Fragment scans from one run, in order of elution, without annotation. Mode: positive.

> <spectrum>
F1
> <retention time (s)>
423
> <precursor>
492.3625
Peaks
484.3459:39% / 483.8496:100% / 461.7906:54% / 425.3116:53% / 424.8443:68% / 419.3430:42%
415.2538:49% / 410.2176:39% / 393.2566:64% / 392.7484:50% / 364.3033:44% / 306.2390:43%
283.1706:48% / 260.1710:39% / 247.2134:46% / 247.1406:40% / 233.0742:46% / 227.2446:61%
211.1339:42% / 206.9319:45% / 194.1611:55% / 183.9504:44% / 177.1129:75% / 175.0896:50%
149.1353:52% / 149.0539:43% / 143.1148:61% / 140.0678:39% / 133.0825:54% / 124.0567:51%
123.0844:39% / 119.0836:56% / 102.0659:51% / 95.0859:95% / 89.0628:49% / 81.0674:52%

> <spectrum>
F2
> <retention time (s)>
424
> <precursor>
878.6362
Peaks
878.6367:100% / 876.6133:21% / 875.5076:20% / 842.1201:15% / 587.2778:17% / 580.3467:16%
567.9338:15% / 567.2377:21% / 565.0430:18% / 562.3008:17% / 529.1884:15% / 515.3778:19%
515.2424:18% / 473.2365:18% / 471.2580:19% / 445.2511:19% / 427.1583:18% / 418.2730:20%
411.8699:20% / 407.0790:14% / 365.1156:24% / 363.2112:16% / 351.1890:18% / 343.2362:15%
329.1385:20% / 319.1923:23% / 307.1545:14% / 305.8250:15% / 269.8923:15% / 249.1760:21%
219.1343:25% / 211.1742:26% / 177.1118:25% / 175.0948:24% / 133.0827:33% / 124.1164:20%

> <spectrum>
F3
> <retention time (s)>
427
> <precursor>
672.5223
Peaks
672.5278:100% / 657.5149:36% / 656.5722:32% / 655.4979:55% / 653.3975:26% / 631.9500:29%
613.3194:34% / 607.3965:28% / 604.5436:28% / 471.2409:29% / 425.3075:27% / 419.0907:28%
413.3278:29% / 375.0009:32% / 367.2498:33% / 361.2364:29% / 352.2330:33% / 337.1864:33%
314.2819:38% / 309.0703:29% / 293.2065:27% / 287.1317:33% / 268.2685:30% / 245.2255:30%
228.1326:49% / 225.1488:27% / 179.1506:38% / 179.1293:33% / 177.1103:29% / 173.1539:82%
158.1116:30% / 140.0704:37% / 128.9531:30% / 115.1106:43% / 99.0439:31% / 97.0304:43%

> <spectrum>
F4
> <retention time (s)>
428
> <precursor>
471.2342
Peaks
471.2353:100% / 469.1029:24% / 450.6873:24% / 446.0990:20% / 439.3022:23% / 437.2547:22%
435.2948:22% / 392.3394:38% / 391.3415:55% / 362.7115:27% / 362.2308:29% / 361.2364:36%
357.2350:23% / 335.2909:31% / 324.1733:42% / 323.6867:31% / 319.1072:26% / 301.2466:20%
301.1362:22% / 296.1926:22% / 283.2254:27% / 245.1321:27% / 228.1356:27% / 199.1230:33%
197.2229:30% / 197.0973:25% / 195.8879:21% / 195.1237:36% / 182.1564:21% / 177.1579:22%
177.1103:21% / 154.0930:33% / 133.0836:59% / 117.0802:31% / 107.0559:36% / 90.9791:24%

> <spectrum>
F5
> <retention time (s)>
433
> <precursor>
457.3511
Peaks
457.3518:100% / 454.3913:10% / 441.2978:19% / 439.3226:13% / 437.7781:20% / 429.0995:11%
425.3194:24% / 423.2802:18% / 417.1960:14% / 397.1927:16% / 387.6629:4% / 387.1229:17%
382.1249:24% / 373.2433:17% / 354.2876:8% / 352.3707:18% / 331.0489:16% / 301.1393:13%
284.1815:14% / 271.1313:13% / 244.0841:21% / 204.1871:20% / 203.0921:18% / 201.1167:9%
199.1369:26% / 185.1276:14% / 178.1169:19% / 140.1056:15% / 121.1100:24% / 107.0887:17%
95.0820:27%

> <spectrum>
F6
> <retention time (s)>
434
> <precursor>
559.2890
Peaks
559.2891:100% / 556.3207:6% / 543.5106:6% / 541.5113:8% / 540.4007:7% / 504.8850:6%
481.4451:6% / 480.3378:5% / 479.4114:6% / 479.3393:8% / 464.2971:7% / 455.3370:9%
440.7949:9% / 440.3318:8% / 439.3364:11% / 421.3481:5% / 391.2751:6% / 362.2079:7%
330.3369:6% / 323.1932:6% / 311.2653:6% / 301.2982:6% / 286.1723:8% / 283.2608:7%
283.1169:5% / 263.2260:7% / 191.0271:6% / 173.1170:6% / 153.0509:5% / 137.1030:6%
134.0822:7% / 133.0851:9% / 125.0995:6% / 119.9790:7% / 99.0775:8% / 89.0571:7%

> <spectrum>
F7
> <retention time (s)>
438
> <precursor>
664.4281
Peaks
662.2999:12% / 647.4557:12% / 621.1077:11% / 614.8958:15% / 604.3239:12% / 599.2617:15%
589.4189:21% / 586.4719:21% / 585.4741:28% / 584.4765:100% / 567.4540:18% / 548.7139:12%
545.3384:12% / 495.8407:11% / 479.3322:12% / 459.1800:13% / 453.3838:13% / 375.2280:13%
371.2416:12% / 370.2808:16% / 365.2107:11% / 323.2648:14% / 311.2462:15% / 297.2267:13%
268.2522:12% / 244.0937:12% / 234.9749:13% / 207.1780:19% / 199.0978:12% / 187.1456:12%
185.1197:16% / 177.1315:13% / 153.1247:13% / 141.1690:16% / 133.0845:20% / 109.1144:13%

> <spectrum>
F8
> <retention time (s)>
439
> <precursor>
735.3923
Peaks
735.3903:100% / 732.9277:8% / 732.4811:6% / 713.4583:6% / 657.5041:8% / 638.4677:7%
635.4666:13% / 634.4708:10% / 633.4536:5% / 630.7955:5% / 616.4505:13% / 615.4443:23%
481.3751:9% / 433.1983:6% / 424.2501:5% / 418.1874:6% / 402.1764:5% / 400.8141:7%
369.2713:6% / 362.1586:7% / 342.2570:6% / 336.1356:6% / 326.2055:7% / 313.2111:5%
312.2900:5% / 297.1750:7% / 267.1656:8% / 256.0827:7% / 253.1802:7% / 251.2229:6%
239.0818:7% / 189.1250:5% / 177.1101:6% / 133.1034:6% / 133.0873:7% / 87.0444:7%

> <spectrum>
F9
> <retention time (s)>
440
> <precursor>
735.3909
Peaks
735.3913:100% / 733.4016:8% / 732.4737:9% / 712.8268:7% / 679.4501:9% / 665.2853:7%
634.4518:15% / 632.9794:12% / 632.4394:8% / 616.4470:21% / 615.4357:26% / 567.3843:7%
539.3105:7% / 527.3196:7% / 515.2964:8% / 512.2775:9% / 507.2864:8% / 454.3364:8%
427.2404:7% / 421.2868:8% / 413.9704:7% / 404.0004:8% / 386.8102:7% / 382.2610:9%
378.3417:14% / 378.2696:8% / 377.2598:7% / 376.8391:8% / 376.2605:8% / 367.9890:8%
359.2214:11% / 309.1155:7% / 285.8260:7% / 221.1192:10% / 141.0909:8% / 140.0633:8%

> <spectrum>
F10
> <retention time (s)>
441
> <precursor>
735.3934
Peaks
735.3909:100% / 733.3775:11% / 732.5658:42% / 726.9127:16% / 722.7809:14% / 687.3961:14%
675.0992:12% / 635.4552:11% / 634.4620:28% / 631.4499:13% / 619.4042:14% / 615.4314:12%
574.6903:11% / 499.2058:11% / 491.0976:13% / 429.2602:13% / 402.8265:13% / 395.9102:12%
379.9016:11% / 379.3400:11% / 362.0414:11% / 331.1792:15% / 327.2872:12% / 313.2253:13%
283.1135:10% / 280.2576:13% / 277.9030:12% / 259.1714:13% / 206.0919:16% / 187.1319:15%
173.1508:11% / 168.0567:12% / 159.0979:17% / 158.1240:12% / 133.0919:15% / 132.0733:13%

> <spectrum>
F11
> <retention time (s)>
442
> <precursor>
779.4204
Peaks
779.4166:100% / 768.9222:17% / 752.3159:17% / 718.3412:20% / 707.3811:18% / 679.4863:19%
648.5584:20% / 622.3861:17% / 614.4321:23% / 561.3253:19% / 547.3546:17% / 528.0913:21%
523.2828:21% / 479.3274:17% / 459.2989:17% / 448.9036:18% / 446.9472:23% / 437.3541:19%
433.3225:27% / 420.2347:20% / 396.9987:21% / 372.1190:19% / 365.1382:20% / 364.8002:22%
324.2017:20% / 318.1453:20% / 299.2038:18% / 291.1472:19% / 257.1017:17% / 253.1391:25%
250.0774:20% / 232.2220:19% / 195.0595:20% / 177.1102:22% / 161.1026:17% / 125.0550:22%

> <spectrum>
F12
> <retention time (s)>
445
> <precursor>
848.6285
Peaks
848.6237:100% / 828.4955:16% / 811.2115:16% / 790.9678:16% / 696.4478:18% / 687.4432:21%
648.4321:16% / 576.4170:19% / 539.2830:16% / 501.2690:16% / 467.2618:16% / 443.2692:21%
436.3031:25% / 434.1673:21% / 423.2232:17% / 400.8223:17% / 397.0780:15% / 377.3024:19%
341.1952:18% / 335.2508:16% / 333.1393:16% / 329.3024:19% / 312.1954:16% / 305.2031:16%
299.1971:30% / 259.1491:17% / 244.9920:21% / 241.2601:20% / 221.1488:26% / 219.1255:20%
216.1254:20% / 177.1154:22% / 141.1666:25% / 133.0844:74% / 89.0581:37% / 85.0987:15%

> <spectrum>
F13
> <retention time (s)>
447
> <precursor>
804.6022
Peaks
804.6044:100% / 801.5324:13% / 801.4630:19% / 788.3146:10% / 689.4619:12% / 588.4346:10%
561.3256:9% / 553.2353:10% / 520.2543:10% / 476.2990:9% / 473.1776:9% / 347.2031:9%
334.7705:9% / 330.2027:12% / 329.1975:23% / 315.1917:11% / 313.1867:12% / 312.1884:19%
311.1903:21% / 309.2205:9% / 309.1925:10% / 284.1716:9% / 267.1625:9% / 235.0876:9%
226.9690:10% / 221.1374:10% / 209.1886:9% / 205.1030:9% / 202.2404:11% / 198.2348:10%
195.1374:10% / 177.1159:17% / 164.9224:13% / 161.1127:10% / 135.0254:13% / 89.0572:13%

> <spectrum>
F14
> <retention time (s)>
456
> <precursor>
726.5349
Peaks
726.5369:100% / 724.5161:42% / 723.5228:52% / 710.5214:41% / 709.5043:39% / 709.2343:46%
632.2507:62% / 626.6001:65% / 591.1295:49% / 561.4066:49% / 485.0906:46% / 463.3005:38%
448.2940:50% / 431.2775:65% / 398.1331:42% / 388.9800:43% / 380.3287:42% / 380.2822:50%
379.3175:39% / 379.2800:69% / 347.9857:39% / 347.1963:45% / 317.0867:54% / 303.1754:59%
295.2704:93% / 234.1957:42% / 228.1989:40% / 223.0986:42% / 221.1285:67% / 215.1205:48%
207.0038:48% / 199.1317:61% / 181.1974:42% / 133.0876:48% / 125.0953:62% / 118.0945:59%

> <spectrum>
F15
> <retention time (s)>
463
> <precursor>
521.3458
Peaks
521.3387:100% / 519.4389:35% / 519.3711:27% / 519.2634:30% / 517.8000:17% / 515.6942:12%
501.3941:53% / 459.1547:47% / 440.8455:54% / 381.3293:36% / 379.2824:25% / 367.2271:22%
345.9562:36% / 336.3147:44% / 319.2104:27% / 316.2693:39% / 314.0143:33% / 313.1729:16%
310.7537:20% / 285.1781:55% / 257.1531:60% / 252.8707:43% / 243.8547:44% / 223.1400:51%
215.1273:62% / 207.9456:59% / 202.1699:37% / 197.0807:45% / 184.8954:61% / 171.1169:39%
149.0589:53% / 97.0970:49%

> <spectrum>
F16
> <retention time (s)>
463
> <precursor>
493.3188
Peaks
493.3141:100% / 491.3230:20% / 489.9315:25% / 477.3889:20% / 476.2964:21% / 475.2940:86%
457.3674:20% / 439.3525:20% / 425.2832:20% / 421.2425:19% / 420.2344:19% / 381.1818:28%
367.2805:50% / 365.1767:25% / 363.1718:75% / 359.2983:24% / 313.2327:25% / 308.1206:44%
307.1119:57% / 285.2184:25% / 257.2455:31% / 251.0471:53% / 239.1068:22% / 234.0222:18%
172.9838:19% / 167.0688:24% / 159.1156:22% / 155.1016:19% / 149.1330:25% / 147.1011:19%
141.0651:22% / 140.0696:19% / 125.0929:21% / 123.1241:25% / 112.1230:31% / 109.0978:22%

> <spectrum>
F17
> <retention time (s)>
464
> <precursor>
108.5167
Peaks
108.5202:100% / 106.0771:54% / 100.5114:43% / 98.0100:59%

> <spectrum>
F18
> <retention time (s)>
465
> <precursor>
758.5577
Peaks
758.5599:65% / 757.0298:31% / 756.0332:32% / 755.5591:26% / 754.5600:29% / 737.9101:22%
725.6172:25% / 725.5529:26% / 696.4012:25% / 693.9902:27% / 679.4666:23% / 641.2443:22%
640.3386:33% / 578.0796:24% / 527.7266:27% / 519.2532:24% / 497.2054:27% / 475.1287:34%
407.2800:31% / 385.2250:27% / 375.1012:23% / 364.1783:24% / 362.1553:25% / 346.7961:33%
337.0953:24% / 335.2656:22% / 301.2054:22% / 286.1020:32% / 284.2702:22% / 283.2623:100%
273.1551:22% / 252.1158:23% / 174.0522:28% / 173.1120:28% / 133.0852:27% / 89.0629:35%

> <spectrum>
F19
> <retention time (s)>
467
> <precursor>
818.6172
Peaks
818.6243:100% / 775.9561:49% / 764.5248:49% / 740.3201:42% / 710.0278:38% / 675.4097:34%
663.3849:37% / 639.2823:34% / 546.2859:53% / 536.1165:52% / 527.2333:39% / 523.3423:35%
497.3780:54% / 482.8902:55% / 481.3102:35% / 475.2932:36% / 457.1546:42% / 445.0290:43%
439.2523:47% / 435.3198:49% / 419.2251:35% / 405.2363:39% / 341.3423:40% / 337.2047:34%
337.1098:37% / 334.1998:44% / 313.2150:55% / 303.3204:34% / 270.8861:40% / 267.0911:33%
263.2422:51% / 237.1955:39% / 216.9124:36% / 207.1437:60% / 177.1156:42% / 133.0853:50%

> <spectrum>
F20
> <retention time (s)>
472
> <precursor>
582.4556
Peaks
582.4561:38% / 580.4521:53% / 579.4521:27% / 579.4218:37% / 566.4396:24% / 566.3671:17%
514.3451:16% / 490.1733:15% / 447.2334:16% / 421.2219:16% / 397.2684:20% / 379.3132:19%
328.1836:18% / 319.1143:29% / 315.1953:19% / 313.2748:15% / 306.2738:17% / 303.2165:22%
302.2238:37% / 301.2135:48% / 300.1057:18% / 284.2646:17% / 283.2625:100% / 283.1238:16%
282.2614:18% / 257.2550:16% / 257.1508:17% / 241.2478:23% / 240.0975:18% / 223.1459:29%
201.0013:17% / 177.9791:17% / 177.1103:16% / 143.0839:26% / 140.0712:25% / 97.0617:17%

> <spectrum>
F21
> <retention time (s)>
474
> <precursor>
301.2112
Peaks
301.2122:100% / 291.0523:3% / 285.2416:29% / 283.1726:27% / 283.0869:25% / 282.2513:25%
276.2592:47% / 267.1592:23% / 265.2294:40% / 258.2477:18% / 247.2406:18% / 240.2422:23%
233.1257:28% / 209.8820:14% / 207.1378:24% / 177.1129:28% / 162.8991:20% / 125.0684:21%
123.1174:27% / 114.1358:13% / 97.1028:29%

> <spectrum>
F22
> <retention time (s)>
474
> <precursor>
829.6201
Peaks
827.4867:27% / 827.0508:22% / 730.5030:24% / 705.4265:21% / 700.4248:28% / 651.3257:30%
551.1191:22% / 492.0322:26% / 481.1268:22% / 454.9426:25% / 446.2878:28% / 332.2184:28%
309.2794:29% / 307.2451:50% / 295.2319:24% / 290.2423:26% / 290.1814:23% / 289.2357:21%
269.1971:22% / 261.9085:31% / 255.2231:33% / 243.2000:22% / 239.1681:28% / 232.2282:24%
231.1967:61% / 209.0908:28% / 193.0464:22% / 177.1129:23% / 177.0917:26% / 174.1648:26%
173.1531:68% / 133.0828:30% / 117.1177:33% / 115.1144:100% / 101.1001:21% / 74.9204:27%

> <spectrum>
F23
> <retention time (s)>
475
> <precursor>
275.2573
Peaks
275.2542:50% / 258.2527:17% / 257.2440:100% / 245.1446:24% / 237.2200:6% / 223.1281:3%
219.1903:12% / 177.1633:26% / 167.1484:25% / 163.1301:30% / 140.0681:22% / 137.9144:34%
117.0919:35%

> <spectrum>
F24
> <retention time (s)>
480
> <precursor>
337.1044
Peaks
337.1056:100% / 335.2512:47% / 335.1711:25% / 319.3242:34% / 319.1821:31% / 312.8038:3%
297.0557:34% / 292.1186:28% / 243.1352:23% / 239.2360:33% / 176.0697:33% / 167.0381:31%
87.0408:12% / 82.0243:3%

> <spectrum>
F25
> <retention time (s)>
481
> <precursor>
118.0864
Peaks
118.0869:100% / 100.9544:32%

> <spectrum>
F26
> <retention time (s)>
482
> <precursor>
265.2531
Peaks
265.2556:100% / 247.2423:46% / 235.0755:37% / 216.1811:11% / 205.2027:42% / 203.1519:49%
190.0148:32% / 181.1919:39% / 173.1381:37% / 171.1220:47% / 121.1031:40% / 109.0666:29%
107.9629:38%

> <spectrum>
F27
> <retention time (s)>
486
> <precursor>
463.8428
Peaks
463.8435:39% / 461.3210:36% / 455.3359:39% / 452.8423:32% / 449.3797:34% / 429.2771:33%
417.2087:38% / 389.2227:43% / 387.2329:36% / 341.1624:32% / 323.1398:32% / 301.2156:36%
297.2754:45% / 289.2341:71% / 232.2041:62% / 231.1888:41% / 214.1749:38% / 209.1513:37%
203.1774:34% / 195.1292:37% / 189.1471:41% / 185.1306:98% / 176.1381:33% / 175.1317:35%
173.8870:44% / 173.1530:100% / 157.0834:34% / 119.1205:43% / 115.1115:75% / 78.9497:36%

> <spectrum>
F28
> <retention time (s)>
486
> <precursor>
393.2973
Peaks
393.2987:81% / 391.2851:21% / 391.2411:20% / 378.1256:18% / 371.1842:19% / 353.2934:17%
272.0587:20% / 242.2648:3% / 232.2404:10% / 229.0343:26% / 204.0936:20% / 200.1483:32%
187.0559:7% / 184.8980:33% / 175.1080:12% / 172.1138:100% / 167.0379:23% / 156.1356:38%
151.0972:34% / 141.0887:17% / 132.9866:17% / 116.0788:29% / 116.0509:29% / 89.0610:33%

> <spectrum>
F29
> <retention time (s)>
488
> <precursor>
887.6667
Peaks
887.6592:26% / 885.5515:25% / 852.2635:28% / 849.6134:28% / 849.5323:25% / 795.5369:29%
756.5098:26% / 753.5493:39% / 751.5479:24% / 749.3750:32% / 587.3359:25% / 586.7097:25%
540.4195:33% / 487.3123:26% / 403.1740:26% / 389.2893:26% / 323.2934:35% / 291.2288:40%
289.2307:27% / 281.2604:36% / 249.2138:25% / 247.1813:28% / 241.1181:28% / 233.1744:23%
231.2296:36% / 231.1997:80% / 215.1272:30% / 214.0934:27% / 174.1573:25% / 173.1535:84%
153.0928:28% / 133.0829:32% / 131.8337:40% / 117.1113:26% / 115.1098:100% / 101.0971:51%

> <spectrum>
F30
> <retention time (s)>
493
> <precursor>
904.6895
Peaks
904.6830:100% / 902.7151:24% / 902.6699:42% / 902.0966:32% / 901.6418:36% / 901.5712:27%
890.5922:28% / 887.6581:30% / 887.2968:22% / 882.5659:22% / 869.5685:28% / 836.0160:21%
765.3268:22% / 721.4615:29% / 691.0493:36% / 659.4682:27% / 645.1558:25% / 619.8248:33%
581.3192:27% / 545.3427:27% / 537.4009:28% / 517.1392:36% / 482.7544:27% / 477.3536:31%
440.8574:38% / 397.2205:23% / 375.0583:38% / 365.2826:21% / 336.2195:25% / 289.2372:28%
282.8928:45% / 242.8590:27% / 175.1263:28% / 173.1505:36% / 117.0940:23% / 97.1028:33%

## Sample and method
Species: Homo sapiens
Acquired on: maXis
This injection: treatment: personal products resumed; method: C18 positive ESI, maXis Q-TOF; clinical group: healthy; material: skin swab, Face; time: week 9
Data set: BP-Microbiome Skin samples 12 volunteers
